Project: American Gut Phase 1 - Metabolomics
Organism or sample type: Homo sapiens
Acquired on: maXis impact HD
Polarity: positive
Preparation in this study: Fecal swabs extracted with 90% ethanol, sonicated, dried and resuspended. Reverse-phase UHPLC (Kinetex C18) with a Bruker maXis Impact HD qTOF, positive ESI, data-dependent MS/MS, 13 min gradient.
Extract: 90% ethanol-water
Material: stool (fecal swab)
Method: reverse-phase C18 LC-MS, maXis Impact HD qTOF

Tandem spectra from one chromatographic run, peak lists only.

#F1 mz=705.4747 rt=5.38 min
133.099: 5 | 135.117: 4 | 195.133: 6 | 225.166: 5 | 243.208: 6 | 261.186: 7 | 337.251: 6 | 339.270: 4 | 355.261: 25 | 357.145: 6 | 357.278: 100 | 358.281: 25 | 359.288: 6 | 373.241: 4 | 373.273: 17 | 374.274: 6 | 375.287: 16 | 405.160: 5

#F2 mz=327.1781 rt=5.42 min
91.055: 18 | 98.983: 10 | 100.120: 9 | 132.093: 6 | 171.011: 39 | 183.129: 6 | 209.115: 8 | 213.054: 6 | 221.096: 10 | 231.062: 9 | 239.137: 9 | 255.105: 7 | 259.086: 7 | 309.191: 7 | 310.193: 11 | 325.156: 7 | 325.177: 12 | 327.177: 100

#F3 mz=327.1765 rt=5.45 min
85.103: 15 | 91.055: 27 | 119.083: 6 | 131.086: 7 | 137.003: 6 | 148.084: 8 | 171.016: 10 | 171.131: 5 | 183.174: 7 | 185.030: 7 | 189.166: 6 | 217.164: 7 | 267.195: 7 | 291.179: 3 | 299.171: 7 | 318.701: 7 | 325.298: 5 | 327.180: 100

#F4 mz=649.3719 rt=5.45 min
87.053: 12 | 133.083: 15 | 213.165: 10 | 223.142: 10 | 254.215: 9 | 273.174: 9 | 313.271: 11 | 335.164: 28 | 337.172: 14 | 339.246: 9 | 355.239: 9 | 356.207: 8 | 400.726: 9 | 586.251: 9 | 645.416: 9 | 646.441: 20 | 647.429: 9 | 649.380: 100

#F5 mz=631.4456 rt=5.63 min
89.058: 6 | 133.086: 6 | 155.141: 1 | 177.113: 2 | 199.168: 100 | 200.172: 13 | 201.174: 2 | 221.136: 1 | 227.198: 1 | 243.197: 1 | 613.416: 13 | 614.423: 3 | 631.445: 18

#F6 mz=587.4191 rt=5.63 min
89.059: 5 | 133.084: 4 | 177.113: 2 | 199.168: 100 | 200.171: 14 | 201.175: 2 | 569.390: 15 | 570.392: 5 | 571.391: 1 | 587.419: 14

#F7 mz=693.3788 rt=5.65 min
133.086: 11 | 200.170: 19 | 227.202: 20 | 332.258: 10 | 349.183: 25 | 350.197: 10 | 364.194: 13 | 368.196: 11 | 371.161: 100 | 432.937: 12 | 495.251: 12 | 617.363: 10 | 635.392: 11 | 636.408: 11 | 690.408: 12 | 690.447: 10 | 691.370: 11 | 691.469: 20

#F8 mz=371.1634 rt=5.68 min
81.068: 5 | 105.068: 6 | 118.089: 6 | 125.095: 7 | 151.113: 6 | 171.019: 4 | 185.016: 5 | 232.081: 4 | 269.209: 4 | 293.119: 4 | 331.209: 5 | 336.289: 4 | 337.272: 4 | 345.202: 4 | 346.212: 22 | 347.210: 4 | 364.219: 5 | 371.164: 100

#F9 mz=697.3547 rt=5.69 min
80.056: 8 | 89.059: 11 | 177.168: 5 | 199.165: 8 | 257.146: 5 | 271.201: 6 | 289.149: 8 | 366.194: 7 | 371.161: 100 | 372.171: 23 | 373.117: 5 | 464.261: 5 | 622.620: 6 | 693.391: 10 | 693.433: 5 | 694.398: 10 | 694.566: 5 | 695.394: 8

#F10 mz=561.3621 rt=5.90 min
83.087: 6 | 121.067: 4 | 152.960: 3 | 213.183: 4 | 240.235: 3 | 265.144: 3 | 280.221: 4 | 315.217: 3 | 323.244: 6 | 345.214: 4 | 363.256: 3 | 481.984: 3 | 515.324: 3 | 557.399: 3 | 558.362: 7 | 559.341: 6 | 559.394: 5 | 561.357: 100

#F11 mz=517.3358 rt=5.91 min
79.054: 4 | 133.087: 5 | 203.182: 7 | 258.242: 4 | 261.222: 7 | 331.167: 4 | 335.222: 7 | 381.261: 8 | 383.248: 5 | 431.150: 4 | 449.156: 5 | 457.275: 4 | 472.189: 5 | 494.139: 7 | 514.342: 7 | 515.259: 4 | 515.314: 13 | 517.335: 100

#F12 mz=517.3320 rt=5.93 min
124.081: 8 | 133.086: 5 | 137.129: 6 | 177.111: 6 | 203.177: 11 | 243.207: 8 | 257.189: 5 | 258.243: 6 | 265.149: 6 | 275.197: 7 | 362.660: 6 | 441.297: 6 | 442.294: 8 | 454.159: 8 | 468.304: 6 | 514.291: 8 | 515.325: 12 | 517.332: 100

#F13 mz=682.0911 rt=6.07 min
89.060: 100 | 124.078: 26 | 133.085: 86 | 144.077: 23 | 166.091: 20 | 177.111: 44 | 247.203: 40 | 276.154: 23 | 291.239: 29 | 363.178: 21 | 451.225: 25 | 495.258: 27 | 678.955: 22 | 679.369: 23 | 679.423: 33 | 680.102: 65 | 680.433: 62 | 682.083: 63

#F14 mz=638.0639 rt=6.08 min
89.059: 100 | 124.082: 20 | 133.085: 98 | 155.096: 26 | 165.090: 27 | 166.090: 34 | 177.113: 76 | 188.100: 20 | 210.117: 30 | 221.139: 30 | 291.229: 33 | 363.179: 23 | 632.387: 24 | 635.339: 24 | 635.894: 22 | 636.067: 30 | 636.404: 44 | 638.060: 77

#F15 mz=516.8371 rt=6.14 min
85.099: 5 | 89.059: 22 | 121.064: 7 | 124.081: 7 | 133.086: 21 | 144.078: 4 | 155.099: 6 | 175.096: 4 | 177.112: 17 | 188.105: 4 | 227.200: 100 | 228.201: 15 | 232.126: 4 | 243.149: 5 | 247.205: 5 | 257.171: 4 | 508.324: 5 | 516.840: 7

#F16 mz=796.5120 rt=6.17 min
133.084: 2 | 227.199: 2 | 228.202: 2 | 595.332: 2 | 792.562: 3 | 793.477: 5 | 793.980: 5 | 794.482: 3 | 796.513: 100

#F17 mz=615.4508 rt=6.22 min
89.059: 4 | 133.085: 5 | 177.111: 3 | 221.138: 1 | 227.200: 100 | 228.203: 16 | 229.205: 2 | 359.277: 1 | 419.225: 1 | 553.395: 1 | 597.422: 17 | 598.424: 5 | 599.429: 1 | 615.450: 19

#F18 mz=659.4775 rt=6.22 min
89.059: 4 | 133.085: 6 | 177.111: 3 | 221.138: 1 | 227.200: 100 | 228.203: 15 | 229.205: 2 | 463.250: 1 | 597.419: 2 | 641.447: 11 | 642.452: 4 | 643.453: 1 | 659.477: 18

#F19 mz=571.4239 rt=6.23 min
89.059: 4 | 133.085: 4 | 177.112: 2 | 227.200: 100 | 228.203: 14 | 229.206: 1 | 553.395: 15 | 554.398: 5 | 555.399: 1 | 571.424: 10

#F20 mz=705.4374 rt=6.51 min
89.058: 5 | 133.090: 5 | 143.107: 4 | 173.145: 4 | 177.112: 3 | 184.073: 4 | 201.168: 4 | 217.195: 4 | 227.197: 7 | 403.288: 4 | 415.277: 3 | 682.082: 4 | 702.413: 6 | 702.505: 10 | 703.416: 13 | 703.481: 5 | 703.929: 4 | 705.439: 100

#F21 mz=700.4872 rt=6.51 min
89.058: 17 | 103.037: 16 | 133.084: 27 | 143.107: 100 | 171.137: 87 | 227.199: 31 | 237.148: 9 | 241.217: 53 | 242.229: 10 | 265.164: 9 | 283.245: 16 | 291.232: 10 | 697.333: 17 | 697.383: 46 | 697.931: 14 | 698.394: 38 | 698.449: 23 | 700.485: 75

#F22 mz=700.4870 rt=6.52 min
143.106: 68 | 157.121: 16 | 166.091: 14 | 171.136: 100 | 221.136: 13 | 227.200: 30 | 241.212: 41 | 283.241: 14 | 341.282: 13 | 463.304: 16 | 521.350: 12 | 583.360: 14 | 637.351: 15 | 697.377: 58 | 697.441: 69 | 698.394: 37 | 698.464: 13 | 700.488: 90

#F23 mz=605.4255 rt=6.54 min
85.101: 8 | 89.061: 9 | 133.084: 7 | 177.110: 7 | 227.198: 8 | 243.151: 5 | 247.206: 6 | 323.177: 5 | 325.272: 8 | 396.477: 5 | 473.294: 7 | 593.352: 5 | 602.372: 13 | 602.438: 7 | 603.368: 15 | 603.720: 9 | 603.911: 5 | 605.420: 100

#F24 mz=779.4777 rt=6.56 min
133.084: 3 | 211.143: 2 | 213.157: 2 | 227.196: 10 | 228.207: 5 | 234.103: 2 | 247.204: 2 | 255.122: 2 | 303.168: 2 | 325.275: 2 | 686.395: 2 | 723.390: 3 | 743.394: 2 | 775.425: 2 | 775.526: 11 | 776.495: 5 | 777.496: 12 | 779.477: 100

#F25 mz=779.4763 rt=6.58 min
89.058: 2 | 147.113: 4 | 177.111: 3 | 227.201: 8 | 228.203: 5 | 229.206: 3 | 247.204: 2 | 405.264: 2 | 487.268: 2 | 775.471: 5 | 775.524: 5 | 776.488: 6 | 776.529: 4 | 776.861: 2 | 776.917: 2 | 777.440: 2 | 777.495: 8 | 779.474: 100

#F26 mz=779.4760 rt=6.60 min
133.084: 5 | 177.115: 2 | 187.095: 2 | 187.149: 2 | 210.119: 2 | 227.198: 12 | 228.201: 5 | 325.276: 5 | 543.344: 2 | 664.355: 2 | 766.441: 2 | 775.512: 11 | 776.439: 3 | 776.482: 4 | 776.962: 2 | 777.440: 4 | 777.493: 9 | 779.477: 100

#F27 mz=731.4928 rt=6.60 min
89.058: 3 | 109.100: 2 | 117.054: 2 | 133.084: 4 | 147.116: 2 | 187.146: 2 | 205.103: 3 | 227.199: 100 | 228.204: 12 | 229.205: 2 | 253.212: 3 | 370.281: 2 | 670.433: 2 | 689.438: 2 | 713.464: 4 | 728.955: 2 | 729.421: 2 | 731.497: 30

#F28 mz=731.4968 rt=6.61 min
87.043: 3 | 89.059: 2 | 133.086: 8 | 206.110: 2 | 227.199: 100 | 228.206: 11 | 253.216: 4 | 276.174: 2 | 283.263: 5 | 343.268: 3 | 415.282: 2 | 429.301: 3 | 475.303: 2 | 491.339: 2 | 713.469: 2 | 728.506: 4 | 729.427: 2 | 731.498: 27

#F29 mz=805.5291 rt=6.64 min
131.084: 6 | 210.116: 2 | 221.141: 2 | 263.107: 2 | 271.152: 2 | 309.260: 8 | 323.278: 2 | 327.280: 3 | 352.296: 2 | 359.201: 2 | 691.367: 3 | 729.413: 3 | 751.390: 3 | 801.488: 2 | 801.575: 5 | 802.554: 2 | 802.587: 2 | 805.528: 100

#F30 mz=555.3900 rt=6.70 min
89.060: 3 | 133.086: 4 | 177.112: 3 | 205.105: 1 | 227.200: 100 | 228.203: 19 | 229.207: 3 | 255.231: 17 | 256.234: 3 | 257.226: 1 | 493.316: 1 | 509.369: 1 | 544.358: 2 | 544.859: 2 | 552.860: 2 | 553.314: 5 | 553.364: 4 | 555.390: 11

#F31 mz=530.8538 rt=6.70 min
89.059: 11 | 133.088: 4 | 166.093: 3 | 177.108: 8 | 221.138: 5 | 231.209: 3 | 232.128: 3 | 255.232: 100 | 256.234: 19 | 303.100: 5 | 315.214: 3 | 457.272: 8 | 458.279: 3 | 520.356: 3 | 522.341: 8 | 522.846: 5 | 529.298: 57 | 530.856: 12

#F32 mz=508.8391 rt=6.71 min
89.058: 9 | 90.060: 2 | 133.084: 6 | 177.107: 5 | 188.102: 2 | 211.207: 6 | 221.137: 3 | 227.199: 88 | 228.204: 10 | 232.128: 3 | 255.231: 100 | 256.235: 15 | 293.198: 2 | 333.182: 3 | 500.329: 3 | 500.827: 5 | 507.295: 6 | 508.845: 4

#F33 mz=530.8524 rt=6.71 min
87.043: 4 | 89.059: 10 | 111.115: 4 | 133.083: 6 | 177.119: 5 | 211.204: 3 | 221.142: 3 | 255.230: 100 | 256.234: 18 | 275.110: 4 | 276.153: 3 | 293.198: 4 | 457.277: 11 | 458.282: 3 | 522.344: 6 | 522.846: 3 | 529.299: 59 | 530.854: 12

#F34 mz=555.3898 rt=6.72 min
89.059: 3 | 133.087: 3 | 144.078: 1 | 147.119: 1 | 166.089: 2 | 177.110: 1 | 205.105: 1 | 227.199: 100 | 228.203: 12 | 229.208: 2 | 255.230: 14 | 256.235: 3 | 259.239: 2 | 493.309: 1 | 509.366: 3 | 553.293: 3 | 553.348: 3 | 555.395: 15

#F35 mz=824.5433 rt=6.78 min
255.232: 3 | 256.235: 3 | 595.327: 3 | 820.591: 3 | 821.583: 1 | 824.544: 100

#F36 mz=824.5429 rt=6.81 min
255.232: 3 | 256.236: 3 | 257.236: 1 | 595.328: 2 | 820.594: 2 | 824.543: 100

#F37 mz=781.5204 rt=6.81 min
779.514: 100 | 781.522: 10

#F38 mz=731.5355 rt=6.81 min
89.059: 5 | 133.085: 6 | 177.111: 2 | 255.231: 100 | 256.235: 19 | 257.237: 2 | 299.257: 1 | 507.279: 2 | 713.507: 11 | 714.507: 4 | 731.536: 33

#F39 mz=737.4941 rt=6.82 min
507.279: 1 | 735.488: 100 | 737.494: 10

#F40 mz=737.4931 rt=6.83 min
507.278: 1 | 735.488: 100 | 737.495: 11

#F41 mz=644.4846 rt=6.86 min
89.059: 4 | 133.085: 5 | 177.111: 2 | 255.231: 100 | 256.235: 18 | 257.238: 2 | 419.226: 2 | 625.452: 13 | 626.457: 5 | 642.479: 42 | 644.483: 4

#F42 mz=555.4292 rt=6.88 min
89.059: 3 | 133.085: 3 | 177.112: 2 | 255.231: 100 | 256.235: 19 | 257.237: 2 | 537.400: 17 | 538.403: 5 | 555.429: 7

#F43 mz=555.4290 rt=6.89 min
89.059: 2 | 133.085: 3 | 177.111: 1 | 255.231: 100 | 256.235: 17 | 257.235: 2 | 537.400: 16 | 538.403: 5 | 539.404: 1 | 555.430: 7

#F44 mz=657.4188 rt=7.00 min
133.084: 2 | 145.157: 2 | 177.108: 2 | 179.127: 2 | 215.126: 2 | 227.201: 2 | 228.205: 3 | 255.209: 2 | 255.234: 2 | 339.253: 2 | 355.253: 2 | 503.212: 2 | 503.284: 4 | 519.276: 2 | 539.338: 2 | 654.467: 3 | 655.359: 3 | 657.419: 100

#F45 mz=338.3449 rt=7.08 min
82.028: 6 | 121.103: 7 | 124.047: 7 | 156.143: 16 | 167.137: 8 | 184.169: 7 | 198.185: 10 | 205.189: 7 | 233.223: 10 | 261.260: 8 | 269.133: 9 | 303.303: 17 | 304.728: 10 | 307.779: 11 | 310.852: 9 | 320.293: 7 | 336.272: 6 | 338.343: 100

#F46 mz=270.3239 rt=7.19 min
97.063: 48 | 99.104: 48 | 164.986: 52 | 228.238: 100 | 231.112: 43

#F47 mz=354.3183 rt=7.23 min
77.002: 8 | 101.040: 10 | 137.096: 9 | 151.153: 10 | 225.176: 9 | 241.080: 21 | 289.286: 8 | 293.290: 10 | 301.243: 8 | 311.285: 9 | 313.292: 28 | 331.262: 12 | 331.302: 100 | 332.308: 13 | 333.301: 11 | 349.309: 10 | 350.319: 8 | 354.316: 42

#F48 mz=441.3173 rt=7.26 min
87.043: 15 | 88.047: 13 | 93.071: 10 | 109.099: 21 | 135.115: 7 | 149.135: 9 | 163.145: 15 | 233.227: 7 | 261.260: 19 | 274.090: 8 | 275.146: 10 | 319.295: 8 | 338.341: 7 | 378.264: 8 | 381.299: 8 | 439.233: 10 | 439.295: 9 | 441.318: 100

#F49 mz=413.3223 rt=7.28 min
85.100: 24 | 89.059: 24 | 91.058: 17 | 135.113: 20 | 178.007: 24 | 235.236: 16 | 293.277: 17 | 307.259: 100 | 308.267: 17 | 391.251: 22 | 395.253: 13 | 397.166: 18 | 397.245: 17 | 398.144: 13 | 411.480: 27

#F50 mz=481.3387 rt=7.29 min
83.082: 3 | 87.042: 6 | 89.059: 30 | 102.067: 3 | 107.088: 2 | 124.082: 6 | 131.066: 3 | 133.085: 36 | 175.100: 3 | 177.111: 26 | 179.139: 2 | 239.238: 2 | 269.250: 4 | 283.188: 2 | 283.263: 100 | 284.267: 15 | 309.193: 4 | 479.333: 34

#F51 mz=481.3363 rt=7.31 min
80.053: 3 | 85.098: 2 | 87.045: 3 | 89.059: 20 | 123.118: 2 | 131.068: 4 | 133.084: 33 | 155.099: 10 | 177.112: 11 | 221.142: 3 | 239.238: 4 | 265.157: 3 | 270.265: 2 | 283.263: 100 | 284.266: 22 | 471.327: 2 | 478.828: 2 | 479.334: 14

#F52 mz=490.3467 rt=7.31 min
85.102: 3 | 89.059: 10 | 97.101: 2 | 103.036: 3 | 123.115: 3 | 133.084: 7 | 166.092: 6 | 171.136: 13 | 177.111: 4 | 206.120: 2 | 210.112: 3 | 239.238: 5 | 283.262: 100 | 284.266: 18 | 437.231: 2 | 488.193: 2 | 488.296: 13 | 488.797: 5

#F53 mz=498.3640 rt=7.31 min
89.060: 5 | 97.099: 3 | 133.089: 6 | 166.092: 4 | 177.110: 4 | 239.239: 6 | 240.244: 4 | 276.160: 3 | 283.262: 100 | 284.262: 9 | 285.274: 5 | 373.253: 3 | 422.250: 3 | 492.328: 7 | 492.830: 6 | 495.329: 4 | 496.278: 3 | 496.350: 4

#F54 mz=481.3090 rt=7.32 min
87.042: 2 | 89.059: 13 | 95.084: 1 | 133.085: 18 | 134.087: 1 | 155.097: 4 | 175.097: 2 | 177.112: 10 | 221.139: 2 | 239.235: 4 | 265.167: 1 | 283.178: 2 | 283.262: 75 | 284.266: 16 | 285.267: 2 | 470.821: 1 | 479.332: 4 | 481.307: 100

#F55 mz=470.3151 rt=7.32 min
81.069: 3 | 89.058: 7 | 109.098: 4 | 133.085: 5 | 166.094: 5 | 177.112: 5 | 188.104: 5 | 221.157: 4 | 239.237: 4 | 283.166: 3 | 283.262: 100 | 284.229: 3 | 284.266: 22 | 349.304: 3 | 351.204: 3 | 377.210: 3 | 421.237: 3 | 470.310: 10

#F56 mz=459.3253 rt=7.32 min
80.054: 2 | 87.042: 3 | 89.059: 18 | 102.069: 2 | 124.080: 3 | 133.086: 27 | 155.102: 2 | 177.112: 11 | 221.138: 5 | 239.234: 5 | 283.262: 100 | 284.269: 15 | 285.266: 1 | 307.263: 2 | 309.187: 2 | 442.278: 2 | 457.288: 2 | 457.351: 11

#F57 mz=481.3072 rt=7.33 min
87.044: 1 | 89.059: 9 | 95.085: 1 | 124.080: 1 | 133.085: 11 | 155.101: 1 | 166.090: 1 | 171.137: 1 | 177.112: 6 | 221.136: 1 | 239.240: 1 | 283.163: 1 | 283.263: 51 | 284.265: 9 | 285.269: 2 | 470.319: 1 | 479.340: 1 | 481.306: 100

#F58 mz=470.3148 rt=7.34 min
81.071: 5 | 83.087: 2 | 85.102: 4 | 89.057: 7 | 95.084: 3 | 133.085: 10 | 144.082: 3 | 171.060: 2 | 188.109: 3 | 210.115: 2 | 232.126: 3 | 237.216: 2 | 239.238: 12 | 251.208: 2 | 283.263: 100 | 284.264: 18 | 377.212: 6 | 470.320: 13

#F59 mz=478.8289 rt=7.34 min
81.067: 2 | 85.100: 2 | 87.041: 2 | 89.059: 18 | 133.084: 7 | 166.087: 3 | 175.092: 2 | 177.112: 7 | 199.124: 2 | 221.127: 2 | 239.236: 6 | 255.235: 4 | 283.262: 100 | 284.266: 19 | 285.268: 2 | 351.202: 2 | 371.225: 3 | 470.319: 2

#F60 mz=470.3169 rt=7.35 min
89.059: 7 | 95.085: 4 | 110.104: 2 | 133.086: 5 | 137.131: 2 | 166.091: 4 | 177.114: 4 | 188.101: 5 | 210.114: 3 | 239.235: 9 | 283.173: 2 | 283.218: 5 | 283.263: 100 | 284.266: 14 | 333.186: 2 | 377.227: 2 | 467.297: 3 | 470.319: 9

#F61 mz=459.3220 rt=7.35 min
89.059: 20 | 95.081: 4 | 109.931: 2 | 133.085: 21 | 137.131: 2 | 155.099: 2 | 177.110: 19 | 178.111: 2 | 221.138: 4 | 239.236: 9 | 265.159: 2 | 283.217: 2 | 283.263: 100 | 284.266: 17 | 307.841: 2 | 309.193: 4 | 327.203: 2 | 457.354: 6

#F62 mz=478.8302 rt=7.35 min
83.085: 4 | 87.042: 4 | 89.059: 9 | 95.086: 2 | 113.127: 2 | 131.073: 2 | 133.085: 17 | 166.087: 4 | 171.137: 2 | 177.113: 7 | 199.166: 5 | 221.133: 6 | 239.238: 7 | 255.232: 7 | 283.262: 100 | 283.979: 2 | 284.265: 24 | 470.821: 3

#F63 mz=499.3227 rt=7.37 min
89.060: 3 | 124.080: 2 | 153.161: 1 | 166.091: 2 | 199.168: 2 | 218.094: 2 | 239.242: 2 | 255.241: 2 | 272.163: 2 | 283.263: 20 | 284.267: 5 | 285.203: 1 | 321.285: 2 | 322.268: 2 | 381.299: 3 | 441.307: 1 | 497.349: 3 | 499.322: 100

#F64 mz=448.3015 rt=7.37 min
82.994: 4 | 85.100: 4 | 89.059: 8 | 95.084: 7 | 97.102: 5 | 98.984: 8 | 109.100: 4 | 110.103: 3 | 133.083: 11 | 137.122: 3 | 165.162: 6 | 171.135: 17 | 172.142: 4 | 239.236: 8 | 283.209: 3 | 283.260: 100 | 284.269: 17 | 285.280: 5

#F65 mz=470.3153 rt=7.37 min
87.041: 3 | 89.061: 3 | 95.084: 4 | 109.100: 3 | 117.093: 3 | 166.079: 3 | 188.072: 6 | 210.119: 4 | 235.976: 2 | 239.236: 4 | 265.161: 2 | 283.184: 3 | 283.263: 100 | 283.349: 3 | 284.267: 21 | 351.203: 2 | 377.219: 3 | 467.453: 2

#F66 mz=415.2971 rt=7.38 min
89.060: 25 | 95.071: 5 | 109.100: 9 | 123.118: 9 | 133.086: 37 | 134.092: 6 | 137.074: 4 | 155.096: 7 | 177.111: 12 | 189.801: 4 | 221.134: 6 | 239.235: 5 | 240.238: 7 | 252.157: 4 | 283.263: 100 | 284.268: 13 | 295.213: 4 | 413.338: 4

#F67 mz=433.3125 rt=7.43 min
85.104: 13 | 135.089: 13 | 163.026: 8 | 172.995: 10 | 194.998: 9 | 199.166: 11 | 219.987: 10 | 231.013: 9 | 239.233: 9 | 255.227: 100 | 256.232: 25 | 283.263: 16 | 321.067: 8 | 324.219: 12 | 329.050: 10 | 355.281: 16 | 410.300: 14 | 431.346: 12

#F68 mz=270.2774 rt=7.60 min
85.102: 2 | 270.279: 100

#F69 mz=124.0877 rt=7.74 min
123.093: 5 | 124.044: 11 | 124.085: 100

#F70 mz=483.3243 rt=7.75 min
86.060: 2 | 87.043: 1 | 98.983: 1 | 155.982: 1 | 198.150: 2 | 219.096: 2 | 255.225: 1 | 311.301: 2 | 324.222: 2 | 367.179: 1 | 371.215: 1 | 396.344: 1 | 411.222: 1 | 435.214: 1 | 480.796: 2 | 481.239: 1 | 481.349: 100 | 483.330: 20

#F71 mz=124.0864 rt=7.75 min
123.089: 12 | 124.037: 4 | 124.086: 100

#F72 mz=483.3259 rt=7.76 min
81.070: 5 | 86.058: 4 | 87.045: 6 | 123.114: 6 | 156.955: 4 | 158.865: 4 | 196.137: 4 | 199.160: 4 | 213.050: 4 | 242.280: 3 | 268.124: 4 | 369.209: 4 | 463.402: 3 | 464.237: 4 | 480.353: 3 | 481.270: 6 | 481.348: 100 | 483.333: 32

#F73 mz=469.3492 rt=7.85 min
87.068: 5 | 89.061: 5 | 171.132: 14 | 177.104: 5 | 191.228: 5 | 200.093: 4 | 227.203: 13 | 290.225: 6 | 291.303: 4 | 311.288: 12 | 333.254: 5 | 406.318: 4 | 411.308: 4 | 441.250: 4 | 466.546: 5 | 467.296: 5 | 467.383: 10 | 469.348: 100

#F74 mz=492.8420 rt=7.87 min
89.059: 27 | 95.088: 3 | 102.067: 4 | 133.085: 20 | 137.132: 2 | 155.099: 3 | 171.136: 9 | 177.110: 8 | 199.122: 2 | 199.170: 3 | 221.133: 3 | 227.202: 4 | 267.263: 2 | 268.273: 2 | 297.277: 9 | 298.284: 2 | 311.294: 100 | 312.299: 18
